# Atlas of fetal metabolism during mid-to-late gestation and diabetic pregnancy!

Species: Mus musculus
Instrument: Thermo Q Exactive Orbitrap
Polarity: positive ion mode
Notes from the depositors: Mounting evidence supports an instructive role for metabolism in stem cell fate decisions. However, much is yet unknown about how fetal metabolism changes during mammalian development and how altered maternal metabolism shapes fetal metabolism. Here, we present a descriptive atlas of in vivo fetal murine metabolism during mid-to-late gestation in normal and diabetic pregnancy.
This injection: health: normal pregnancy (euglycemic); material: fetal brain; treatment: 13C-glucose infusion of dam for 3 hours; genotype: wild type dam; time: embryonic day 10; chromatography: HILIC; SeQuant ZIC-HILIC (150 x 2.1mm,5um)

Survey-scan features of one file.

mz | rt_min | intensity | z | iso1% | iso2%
167.1541 | 0.18 | 1.9e4 | - | - | -
212.0124 | 0.46 | 6.9e4 | 1 | 8 | -
241.0853 | 0.46 | 5.9e3 | - | - | -
224.0911 | 0.46 | 4.5e3 | - | - | -
152.0704 | 0.46 | 4.2e3 | - | - | -
233.9820 | 0.52 | 5.5e3 | - | - | -
89.0714 | 0.52 | 4.0e3 | - | - | -
240.1225 | 0.52 | 4.0e3 | - | - | -
175.1074 | 0.52 | 3.8e3 | - | - | -
627.1141 | 0.58 | 5.3e3 | - | - | -
182.1174 | 0.58 | 5.0e3 | - | - | -
194.1287 | 0.58 | 4.5e3 | - | - | -
183.1377 | 0.58 | 4.3e3 | - | - | -
158.1732 | 0.63 | 5.6e3 | - | - | -
215.1571 | 0.63 | 5.1e3 | - | - | -
238.1993 | 0.63 | 3.7e3 | - | - | -
212.0153 | 0.69 | 4.5e4 | - | - | -
150.0760 | 0.69 | 3.7e3 | - | - | -
140.0705 | 0.75 | 4.0e3 | - | - | -
388.3408 | 0.81 | 4.4e3 | - | - | -
299.2575 | 0.81 | 3.6e3 | - | - | -
234.1162 | 0.86 | 5.2e3 | - | - | -
371.3148 | 0.86 | 4.5e3 | - | - | -
104.0744 | 0.86 | 4.5e3 | - | - | -
205.1181 | 0.86 | 4.3e3 | - | - | -
382.0395 | 0.86 | 4.2e3 | - | - | -
370.1852 | 0.92 | 4.2e3 | - | - | -
254.1494 | 0.92 | 3.8e3 | - | - | -
212.0112 | 0.97 | 6.3e4 | - | - | -
212.0749 | 0.97 | 1.1e4 | - | - | -
118.1012 | 0.97 | 5.6e3 | - | - | -
171.1050 | 0.97 | 5.0e3 | - | - | -
203.9555 | 0.97 | 4.2e3 | - | - | -
315.1490 | 0.97 | 3.7e3 | - | - | -
213.1846 | 1.09 | 5.5e3 | - | - | -
134.0811 | 1.09 | 4.4e3 | - | - | -
199.0963 | 1.09 | 4.4e3 | - | - | -
229.1990 | 1.15 | 5.5e3 | - | - | -
234.0383 | 1.15 | 5.3e3 | - | - | -
234.0645 | 1.15 | 4.1e3 | - | - | -
212.0907 | 1.20 | 1.1e5 | - | - | -
319.1658 | 1.20 | 4.3e3 | - | - | -
212.0700 | 1.26 | 1.3e4 | - | - | -
212.0140 | 1.31 | 7.8e4 | - | - | -
212.1791 | 1.31 | 5.1e4 | - | - | -
417.1532 | 1.93 | 1.6e5 | - | - | -
228.1592 | 1.93 | 1.6e5 | - | - | -
274.1645 | 1.93 | 1.5e5 | - | - | -
220.1539 | 1.98 | 1.6e5 | - | - | -
153.0907 | 1.98 | 1.4e5 | - | - | -
302.1593 | 2.03 | 1.1e5 | - | - | -
217.1544 | 2.12 | 1.5e5 | - | - | -
383.3259 | 2.12 | 1.2e5 | - | - | -
441.1508 | 2.12 | 9.7e4 | - | - | -
349.3136 | 2.12 | 8.9e4 | - | - | -
234.1334 | 2.12 | 7.9e4 | - | - | -
662.5676 | 2.12 | 7.5e4 | - | - | -
162.1123 | 2.18 | 1.3e5 | - | - | -
563.1877 | 2.18 | 8.2e4 | - | - | -
125.0709 | 2.18 | 8.2e4 | - | - | -
313.2730 | 2.18 | 6.1e4 | - | - | -
168.1228 | 2.23 | 1.3e5 | - | - | -
311.3050 | 2.23 | 9.8e4 | - | - | -
518.3385 | 2.23 | 6.5e4 | - | - | -
355.3674 | 2.23 | 4.6e4 | - | - | -
192.1221 | 2.28 | 1.5e5 | - | - | -
591.3624 | 2.28 | 9.9e4 | - | - | -
283.1521 | 2.28 | 9.3e4 | - | - | -
189.1312 | 2.28 | 5.5e4 | - | - | -
282.2172 | 2.33 | 1.5e5 | - | - | -
218.1748 | 2.33 | 1.3e5 | - | - | -
100.0760 | 2.33 | 8.2e4 | - | - | -
397.2707 | 2.33 | 7.6e4 | - | - | -
187.0962 | 2.33 | 5.7e4 | - | - | -
272.2945 | 2.38 | 1.6e5 | - | - | -
192.1904 | 2.38 | 1.5e5 | - | - | -
400.2434 | 2.38 | 1.1e5 | - | - | -
192.1849 | 2.38 | 1.0e5 | - | - | -
192.0687 | 2.38 | 8.0e4 | - | - | -
739.6043 | 2.38 | 8.0e4 | - | - | -
131.0702 | 2.38 | 5.0e4 | - | - | -
207.1237 | 2.38 | 4.0e4 | - | - | -
152.0704 | 2.38 | 3.8e4 | - | - | -
296.0981 | 2.44 | 8.0e4 | - | - | -
172.0966 | 2.44 | 8.0e4 | - | - | -
172.1523 | 2.44 | 4.7e4 | - | - | -
280.3164 | 2.49 | 1.0e5 | - | - | -
245.2664 | 2.49 | 8.6e4 | - | - | -
132.1019 | 2.54 | 8.6e4 | - | - | -
404.3263 | 2.54 | 6.8e4 | - | - | -
216.1229 | 2.54 | 4.3e4 | - | - | -
204.0690 | 2.54 | 4.1e4 | - | - | -
330.1693 | 2.54 | 3.5e4 | - | - | -
245.0992 | 2.59 | 1.1e5 | - | - | -
159.1127 | 2.59 | 8.8e4 | - | - | -
155.0813 | 2.59 | 5.3e4 | - | - | -
214.1434 | 2.59 | 3.3e4 | - | - | -
170.0923 | 2.64 | 5.5e4 | - | - | -
433.3302 | 2.64 | 5.0e4 | - | - | -
161.0920 | 2.64 | 4.6e4 | - | - | -
304.2994 | 2.64 | 4.4e4 | - | - | -
141.0769 | 2.64 | 3.6e4 | - | - | -
179.0635 | 2.64 | 3.0e4 | - | - | -
148.0966 | 2.64 | 3.0e4 | - | - | -
167.0925 | 2.64 | 2.8e4 | - | - | -
304.2112 | 2.64 | 2.5e4 | - | - | -
210.1335 | 2.69 | 7.8e4 | - | - | -
97.0400 | 2.69 | 6.8e4 | - | - | -
261.1205 | 2.69 | 6.1e4 | - | - | -
176.1279 | 2.69 | 4.3e4 | - | - | -
248.1694 | 2.69 | 3.9e4 | - | - | -
197.0571 | 2.69 | 3.4e4 | - | - | -
90.0918 | 2.69 | 3.1e4 | - | - | -
209.1018 | 2.69 | 2.3e4 | - | - | -
185.0977 | 2.74 | 3.8e4 | - | - | -
175.0502 | 2.80 | 1.3e5 | - | - | -
262.0236 | 2.80 | 9.8e4 | - | - | -
166.1072 | 2.80 | 5.9e4 | - | - | -
210.0794 | 2.80 | 5.1e4 | - | - | -
250.0932 | 2.80 | 4.4e4 | - | - | -
154.0497 | 2.80 | 2.8e4 | - | - | -
150.0582 | 2.80 | 2.1e4 | - | - | -
332.1847 | 2.80 | 1.9e4 | - | - | -
380.0862 | 2.85 | 1.5e5 | - | - | -
146.0269 | 2.85 | 1.0e5 | - | - | -
146.0720 | 2.85 | 5.7e4 | - | - | -
213.0942 | 2.85 | 5.2e4 | - | - | -
138.0549 | 2.85 | 3.7e4 | - | - | -
196.1178 | 2.85 | 2.6e4 | - | - | -
244.9972 | 2.85 | 2.5e4 | - | - | -
212.0607 | 2.90 | 9.0e4 | - | - | -
212.0115 | 2.90 | 6.4e4 | - | - | -
147.0763 | 2.90 | 3.4e4 | - | - | -
112.0759 | 2.90 | 2.8e4 | - | - | -
143.0814 | 2.90 | 2.4e4 | - | - | -
464.1436 | 2.90 | 1.9e4 | - | - | -
462.3778 | 2.90 | 1.8e4 | - | - | -
104.0992 | 2.90 | 1.4e4 | - | - | -
148.1331 | 2.96 | 1.2e5 | - | - | -
189.1233 | 2.96 | 4.7e4 | - | - | -
176.0916 | 2.96 | 4.6e4 | - | - | -
252.1088 | 2.96 | 3.7e4 | - | - | -
163.0500 | 2.96 | 3.4e4 | - | - | -
148.0336 | 2.96 | 2.4e4 | - | - | -
118.1228 | 2.96 | 1.8e4 | - | - | -
164.0453 | 2.96 | 1.6e4 | - | - | -
203.1024 | 2.96 | 1.5e4 | - | - | -
124.0394 | 3.01 | 7.8e4 | - | - | -
240.1016 | 3.01 | 6.1e4 | - | - | -
236.1674 | 3.01 | 5.4e4 | - | - | -
168.0654 | 3.01 | 5.1e4 | - | - | -
168.1018 | 3.01 | 4.8e4 | - | - | -
256.0586 | 3.01 | 3.0e4 | - | - | -
232.1176 | 3.01 | 3.0e4 | - | - | -
145.0971 | 3.01 | 2.0e4 | - | - | -
241.1048 | 3.01 | 1.9e4 | - | - | -
232.0618 | 3.01 | 1.9e4 | - | - | -
277.1987 | 3.01 | 1.7e4 | - | - | -
186.0759 | 3.01 | 1.7e4 | - | - | -
283.1032 | 3.06 | 3.9e4 | - | - | -
286.1027 | 3.06 | 1.9e4 | - | - | -
151.0613 | 3.06 | 1.8e4 | - | - | -
229.0816 | 3.06 | 1.7e4 | - | - | -
269.1603 | 3.06 | 1.6e4 | - | - | -
245.0588 | 3.06 | 1.6e4 | - | - | -
101.0601 | 3.06 | 1.5e4 | - | - | -
277.0945 | 3.06 | 1.4e4 | - | - | -
144.9274 | 3.06 | 1.2e4 | - | - | -
281.2947 | 3.12 | 1.5e5 | - | - | -
219.0182 | 3.12 | 8.3e4 | - | - | -
317.1486 | 3.12 | 5.5e4 | - | - | -
221.0151 | 3.12 | 2.9e4 | - | - | -
135.0666 | 3.12 | 1.6e4 | - | - | -
223.1075 | 3.12 | 1.4e4 | - | - | -
187.0575 | 3.12 | 1.3e4 | - | - | -
254.1018 | 3.12 | 1.1e4 | - | - | -
224.1279 | 3.12 | 9.9e3 | - | - | -
134.0811 | 3.17 | 1.1e5 | - | - | -
140.0341 | 3.17 | 9.1e4 | - | - | -
170.0810 | 3.17 | 5.6e4 | - | - | -
282.3268 | 3.17 | 2.5e4 | - | - | -
240.9999 | 3.17 | 2.3e4 | - | - | -
236.0444 | 3.17 | 2.0e4 | - | - | -
396.9153 | 3.17 | 1.5e4 | - | - | -
118.0613 | 3.17 | 1.2e4 | - | - | -
212.0106 | 3.22 | 6.9e4 | - | - | -
206.0809 | 3.22 | 3.2e4 | - | - | -
219.1337 | 3.22 | 3.0e4 | - | - | -
180.0443 | 3.22 | 1.4e4 | - | - | -
394.0452 | 3.22 | 1.2e4 | - | - | -
236.0914 | 3.22 | 1.1e4 | - | - | -
227.2116 | 3.22 | 1.1e4 | - | - | -
150.1124 | 3.28 | 7.1e4 | - | - | -
211.1439 | 3.28 | 2.6e4 | - | - | -
113.0348 | 3.28 | 2.5e4 | - | - | -
208.1179 | 3.28 | 1.6e4 | - | - | -
232.1443 | 3.28 | 1.3e4 | - | - | -
212.0865 | 3.34 | 6.0e4 | - | - | -
190.0497 | 3.34 | 4.3e4 | - | - | -
228.2683 | 3.34 | 4.0e4 | - | - | -
